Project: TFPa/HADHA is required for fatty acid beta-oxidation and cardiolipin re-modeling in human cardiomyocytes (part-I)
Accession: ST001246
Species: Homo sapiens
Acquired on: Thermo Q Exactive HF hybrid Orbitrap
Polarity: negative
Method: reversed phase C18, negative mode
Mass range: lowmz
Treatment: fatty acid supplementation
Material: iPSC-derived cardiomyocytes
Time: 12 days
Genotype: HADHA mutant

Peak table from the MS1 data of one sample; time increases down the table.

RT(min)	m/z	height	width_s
1.47	171.102	1.9e5	4
1.47	143.990	1.7e5	14
1.47	489.260	1.6e5	3
1.47	121.943	1.3e5	13
1.48	301.160	7.9e5	4
1.48	566.347	1.3e5	4
1.50	478.294	4.1e5	4
1.51	431.193	1.3e5	7
1.52	568.363	6.1e5	3
1.52	554.347	2.9e5	3
1.52	243.953	2.0e5	11
1.53	212.134	3.9e5	7
1.53	538.352	1.3e5	3
1.53	264.160	1.2e5	9
1.55	327.233	5.3e5	4
1.55	212.022	3.0e5	3
1.56	518.287	1.2e5	4
1.56	212.052	1.2e5	5
1.57	339.233	3.1e5	5
1.58	186.113	3.6e5	4
1.59	506.289	2.8e5	3
1.59	358.296	2.7e5	4
1.59	328.984	1.3e5	11
1.60	246.981	1.7e5	26
1.60	222.936	1.2e5	7
1.61	212.128	5.4e5	4
1.63	556.305	6.3e5	4
1.64	212.049	1.3e5	2
1.64	307.264	1.2e5	5
1.65	130.040	4.6e5	47
1.65	142.040	2.0e5	58
1.65	652.345	1.4e5	4
1.65	212.132	7.1e5	21
1.66	544.318	4.8e5	5
1.66	505.255	2.3e5	5
1.67	494.326	2.1e5	4
1.67	650.366	1.9e5	4
1.67	570.342	1.9e5	4
1.67	622.335	1.2e5	4
1.67	636.350	2.5e5	4
1.67	571.338	2.5e5	4
1.67	202.987	1.7e5	72
1.67	626.322	1.6e5	4
1.67	136.051	1.3e5	57
1.68	122.035	2.3e5	10
1.68	212.100	1.4e5	9
1.68	123.055	1.3e5	93
1.69	132.019	5.6e5	16
1.70	116.933	1.2e5	10
1.71	212.015	5.2e5	5
1.71	212.056	1.7e5	7
1.71	212.049	1.3e5	8
1.72	462.299	1.0e6	4
1.72	371.220	1.8e5	3
1.72	208.354	1.3e5	5
1.73	385.236	2.5e5	4
1.74	116.024	2.5e5	149
1.74	198.059	1.5e5	90
1.74	212.926	1.4e5	3
1.74	211.229	1.4e5	3
1.75	212.128	5.7e5	5
1.77	146.035	1.4e5	6
1.77	127.000	7.7e5	19
1.79	212.128	5.3e5	3
1.79	112.984	2.2e5	42
1.81	241.217	8.1e5	4
1.81	373.260	1.6e5	4
1.83	118.040	5.1e5	7
1.83	119.946	5.1e5	22
1.83	387.275	4.5e5	4
1.83	212.128	5.6e5	2
1.83	222.936	1.4e5	19
1.84	212.016	6.2e5	6
1.85	245.191	1.5e5	3
1.87	127.000	7.4e5	3
1.88	115.920	8.0e5	8
1.88	243.953	3.1e5	42
1.88	143.990	2.2e5	13
1.88	134.071	1.2e5	6
1.88	582.379	1.4e5	2
1.88	212.052	1.2e5	8
1.89	118.040	5.1e5	12
1.89	121.040	2.1e5	55
1.90	304.940	1.3e5	14
1.91	212.049	1.4e5	2
1.91	413.246	6.2e5	4
1.92	239.059	3.2e5	5
1.93	212.131	7.0e5	11
1.94	132.019	5.1e5	19
1.94	212.128	3.8e5	3
1.95	212.021	4.5e5	7
1.97	486.380	4.8e5	4
1.97	413.291	4.0e5	4
1.97	472.365	1.8e5	3
1.97	399.275	1.5e5	4
1.97	127.000	7.4e5	5
1.97	120.056	4.8e5	21
2.00	267.233	1.9e5	5
2.00	127.000	7.9e5	2
2.00	136.891	3.3e5	21
2.00	118.968	1.1e5	6
2.01	116.933	1.3e5	9
2.01	143.035	1.2e5	7
2.02	236.971	1.3e5	12
2.03	134.894	9.5e5	11
2.05	212.134	4.7e5	4
2.05	463.307	1.4e5	4
2.06	212.018	7.1e5	30
2.06	568.362	5.7e5	4
2.06	558.334	1.7e5	4
2.06	212.097	1.5e5	10
2.08	538.269	1.2e5	3
2.09	212.128	5.3e5	8
2.09	212.100	1.2e5	3
2.09	413.291	1.2e5	3
2.10	562.313	1.3e5	3
2.11	212.131	6.8e5	4
2.11	309.280	1.8e5	4
2.12	558.320	1.2e5	3
2.14	133.051	1.2e5	4
2.14	212.927	1.6e5	5
2.14	211.228	1.6e5	4
2.15	212.134	5.5e5	3
2.16	215.898	1.2e5	5
2.19	127.000	8.2e5	11
2.20	119.024	3.0e5	106
2.20	134.894	8.1e5	6
2.21	133.040	1.4e5	11
2.22	120.056	4.8e5	13
2.22	144.056	3.2e5	44
2.22	355.264	1.9e5	3
2.23	304.257	5.5e5	4
2.23	340.255	4.8e5	4
2.23	408.248	4.2e5	3
2.23	326.239	2.7e5	3
2.23	276.875	1.9e5	4
2.23	422.258	1.6e5	3
2.23	491.360	1.5e5	4
2.23	135.055	1.2e5	2
2.23	115.919	9.1e5	4
2.23	337.236	5.5e5	4
2.23	323.220	3.0e5	4
2.23	122.035	2.5e5	36
2.23	344.135	2.5e5	4
2.23	514.492	2.1e5	3
2.23	449.312	1.8e5	5
2.23	419.239	1.7e5	3
2.23	425.291	1.6e5	3
2.23	315.254	1.2e5	4
2.23	269.088	1.2e5	4
2.23	139.006	1.2e5	4
2.24	301.239	7.2e5	4
2.24	212.056	2.2e5	11
2.24	118.003	2.1e5	47
2.24	439.307	2.0e5	4
2.24	511.473	1.5e5	2
2.25	130.040	4.2e5	19
2.25	222.936	1.7e5	60
2.25	110.035	1.2e5	4
2.26	212.131	7.2e5	11
2.26	370.296	2.6e5	4
2.26	107.024	2.2e5	55
2.26	463.307	1.7e5	3
2.27	118.040	5.1e5	28
2.27	212.059	4.0e5	62
2.27	105.045	1.6e5	11
2.28	356.281	1.3e5	4
2.28	212.097	1.3e5	6
2.30	405.223	9.2e5	4
2.33	134.894	6.4e5	3
2.34	115.920	7.7e5	7
2.34	132.019	5.3e5	16
2.35	212.022	1.8e5	3
2.36	121.943	1.9e5	20
2.36	427.307	1.6e5	3
2.39	127.000	7.7e5	4
2.39	375.275	5.7e5	4
2.40	128.034	1.3e5	6
2.40	546.319	1.3e5	4
2.40	101.933	7.5e5	2
2.40	365.246	3.4e5	3
2.40	160.979	1.3e5	5
2.42	328.984	1.8e5	5
2.42	204.970	1.6e5	5
2.42	286.974	1.3e5	4
2.42	270.943	1.2e5	2
2.42	118.968	1.2e5	21
2.43	212.016	6.5e5	7
2.43	358.151	3.1e5	8
2.43	318.238	3.1e5	2
2.43	280.265	3.0e5	3
2.43	222.017	1.3e5	4
2.43	326.270	1.2e5	4
2.43	263.013	1.2e5	3
2.43	305.023	1.2e5	5
2.43	316.241	7.0e5	3
2.43	246.981	3.8e5	5
2.43	220.020	3.6e5	3
2.43	413.268	2.5e5	4
2.43	181.009	2.4e5	7
2.43	449.313	1.9e5	7
2.43	365.231	1.6e5	3
2.43	506.379	1.2e5	4
2.43	421.210	1.1e5	2
2.44	613.524	9.8e5	2
2.44	394.263	9.1e5	5
2.44	325.184	7.4e5	4
2.44	156.980	7.4e5	5
2.44	415.262	6.2e5	3
2.44	293.176	5.6e5	4
2.44	311.169	4.7e5	4
2.44	117.927	4.6e5	5
2.44	139.006	4.5e5	4
2.44	663.540	4.0e5	2
2.44	344.135	2.9e5	6
2.44	114.933	2.7e5	4
2.44	339.199	2.3e5	4
2.44	316.104	2.0e5	4
2.44	417.259	1.9e5	2
2.44	481.331	1.9e5	4
2.44	381.174	1.8e5	2
2.44	466.300	1.8e5	3
2.44	118.926	1.8e5	3
2.44	345.016	1.7e5	4
2.44	317.225	1.7e5	2
2.44	431.239	1.5e5	3
2.44	403.244	1.5e5	3
2.44	269.088	1.3e5	4
2.44	223.020	1.3e5	5
2.44	169.051	1.3e5	5
2.44	203.057	1.2e5	8
2.44	297.153	1.2e5	2
2.45	363.252	9.4e5	4
2.45	134.894	8.5e5	4
2.45	132.019	5.1e5	6
2.45	439.307	4.5e5	3
2.45	349.236	4.1e5	3
2.45	463.328	4.0e5	6
2.45	102.931	3.2e5	5
2.45	445.255	3.0e5	4
2.45	122.035	2.4e5	9
2.45	425.291	2.4e5	3
2.45	491.360	2.2e5	6
2.45	563.505	2.0e5	3
2.45	276.875	2.0e5	3
2.45	201.025	1.9e5	43
2.45	431.192	1.9e5	7
2.45	433.336	1.7e5	7
2.45	118.923	1.6e5	5
2.45	135.894	1.4e5	1
2.45	695.313	1.4e5	3
2.45	189.041	1.2e5	4
2.46	327.254	8.2e5	3
2.46	302.089	1.2e5	6
2.46	212.016	6.5e5	3
2.46	171.067	1.7e5	21
2.47	212.019	7.0e5	8
2.47	212.127	3.0e5	8
2.48	130.040	4.4e5	15
2.48	120.056	4.4e5	11
2.48	165.978	1.5e5	3
2.49	212.134	5.4e5	4
2.49	417.322	1.4e5	3
2.49	134.071	1.4e5	7
2.50	121.943	1.8e5	17
2.51	127.000	8.0e5	16
2.51	375.275	1.6e5	3
2.51	389.291	6.7e5	4
2.53	212.927	1.6e5	3
2.53	211.227	1.4e5	4
2.53	208.352	1.2e5	5
2.54	139.006	1.2e5	4
2.55	115.919	8.8e5	8
2.55	451.307	8.0e5	4
2.55	118.040	4.6e5	4
2.55	441.278	3.6e5	3
2.55	439.307	1.6e5	3
2.57	391.262	3.7e5	3
2.59	212.015	5.0e5	7
2.60	212.135	3.1e5	4
2.60	116.933	1.2e5	11
2.62	212.131	7.2e5	18
2.64	143.990	2.1e5	29
2.65	212.129	5.5e5	1
2.66	132.019	4.8e5	2
2.67	465.322	1.8e5	4
2.68	212.020	5.9e5	4
2.68	142.040	1.9e5	13
2.69	132.019	4.7e5	3
2.70	212.129	6.1e5	2
2.70	118.040	4.3e5	3
2.70	401.291	3.5e5	4
2.72	127.000	7.5e5	6
2.72	243.953	3.3e5	28
2.76	123.055	1.3e5	17
2.77	242.176	1.1e6	3
2.77	157.122	7.1e5	4
2.77	118.040	4.4e5	5
2.77	579.349	2.3e5	3
2.78	132.019	4.6e5	5
2.79	239.059	6.7e5	3
2.79	313.078	2.3e5	3
2.79	223.028	1.8e5	3
2.80	115.919	9.5e5	7
2.80	212.133	7.1e5	10
2.80	212.015	5.2e5	2
2.82	127.000	7.8e5	6
2.83	379.262	1.0e6	3
2.84	395.295	1.9e5	3
2.84	121.943	1.8e5	20
2.85	212.052	1.4e5	4
2.86	579.349	2.4e5	2
2.86	212.097	1.6e5	4
2.86	491.339	1.2e5	3
2.91	131.035	1.1e5	5
2.92	130.040	4.6e5	34
2.92	115.029	1.1e5	6
2.92	157.122	9.6e5	3
2.92	118.040	4.9e5	19
2.92	120.056	4.9e5	112
2.92	122.035	2.4e5	33
2.92	431.193	1.3e5	2
2.92	160.979	1.2e5	4
2.93	333.280	7.4e5	3
2.93	156.980	6.9e5	5
2.93	132.019	5.3e5	79
2.93	344.135	5.2e5	4
2.93	102.931	3.8e5	4
2.93	116.971	3.4e5	98
2.93	144.056	3.3e5	92
2.93	443.210	2.2e5	3
2.93	441.322	2.1e5	2
2.93	121.040	2.0e5	44
2.93	236.971	1.8e5	5
2.93	171.102	1.3e5	2
2.93	369.159	1.2e5	3
2.94	119.946	5.2e5	24
2.94	139.006	4.5e5	3
2.94	109.040	4.4e5	45
2.94	234.975	3.2e5	159
2.94	181.009	3.0e5	3
2.94	470.198	1.8e5	3
2.94	204.970	1.5e5	3
2.94	222.017	1.5e5	2
2.94	491.359	8.2e5	4
2.94	449.312	7.0e5	4
2.94	220.020	2.9e5	3
2.94	302.089	2.7e5	3
2.94	395.265	2.6e5	5
2.94	328.984	2.2e5	4
2.94	627.558	1.8e5	3
2.94	276.875	1.8e5	4
2.94	223.020	1.7e5	3
2.94	345.016	1.7e5	4
2.94	316.104	1.7e5	3
2.94	481.331	1.6e5	4
2.94	304.940	1.6e5	10
2.95	127.000	1.0e6	8
2.95	230.049	3.2e5	4
2.95	112.984	2.7e5	39
2.95	142.040	2.0e5	87
2.95	401.087	1.8e5	2
2.95	203.057	1.8e5	2
2.96	211.228	2.5e5	5
2.96	212.927	2.4e5	5
2.96	247.018	1.5e5	2
2.96	212.128	5.3e5	6
2.97	212.016	7.0e5	6
2.97	116.024	2.4e5	10
2.98	359.280	1.8e5	2
2.98	215.897	1.3e5	5
2.98	111.019	1.2e5	9
2.98	208.353	1.2e5	10
2.99	373.296	7.6e5	3
3.01	481.438	1.8e5	2
3.02	243.953	4.3e5	6
3.02	431.193	2.2e5	11
3.02	415.284	1.5e5	2
3.02	279.233	1.5e5	4
3.04	211.227	1.8e5	2
3.04	212.927	1.7e5	3
3.05	134.894	6.7e5	8
3.05	158.938	2.0e5	10
3.05	202.987	1.7e5	7
3.05	212.100	1.3e5	3
3.05	579.349	1.0e6	3
3.05	467.338	6.6e5	2
3.05	136.891	2.1e5	6
3.05	351.233	1.3e5	2
3.06	453.322	4.1e5	2
3.06	301.254	1.8e5	3
3.08	750.390	5.4e5	2
3.08	777.409	1.9e5	2
3.08	874.397	1.6e5	2
3.08	116.933	1.2e5	5
3.09	774.435	2.5e5	2
3.09	760.418	2.3e5	2
3.09	714.414	2.2e5	3
3.09	208.351	1.3e5	8
3.09	420.323	1.3e5	9
